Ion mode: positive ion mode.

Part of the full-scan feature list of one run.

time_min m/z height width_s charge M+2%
4.28 433.137 3.7e2 4 - -
4.28 697.125 1.9e2 3 - -
4.28 489.058 9.3e1 3 - -
4.30 236.195 1.7e2 4 - -
4.32 141.003 4.4e1 10 - -
4.34 546.088 5.6e1 5 - -
4.34 138.987 5.2e1 19 - -
4.35 139.995 3.8e1 20 - -
4.37 111.026 2.0e1 18 - -
4.42 154.976 3.1e1 56 - -
4.49 128.958 2.2e1 41 - -
4.52 611.189 7.0e1 7 - -
4.52 114.973 2.1e1 19 - -
4.56 111.026 5.1e1 5 - -
4.56 112.023 1.9e1 5 - -
4.63 678.152 1.1e2 5 - -
4.64 579.200 3.4e3 4 1 -
4.64 433.134 1.1e3 4 1 -
4.64 530.089 2.3e2 6 - -
4.64 676.153 2.0e2 4 - -
4.64 532.084 1.1e2 6 - -
4.64 705.065 3.0e1 6 - -
4.66 142.999 1.9e1 15 - -
4.68 135.980 2.0e1 40 - -
4.69 145.962 6.2e1 45 - -
4.73 465.130 5.2e1 5 - -
4.78 184.996 5.2e1 34 - -
4.83 563.094 2.8e1 3 - -
4.86 182.975 2.3e1 30 - -
4.88 140.960 4.8e1 95 - -
4.88 139.998 3.0e1 26 - -
4.91 187.997 1.9e1 6 - -
4.93 207.075 7.8e2 4 - -
4.93 231.989 1.3e2 4 - -
4.93 208.082 1.3e2 6 - -
4.93 339.094 3.3e1 7 - -
4.95 128.961 2.1e1 31 - -
4.97 186.975 4.8e1 10 - -
4.97 177.065 4.4e1 10 - -
4.98 182.971 2.5e1 9 - -
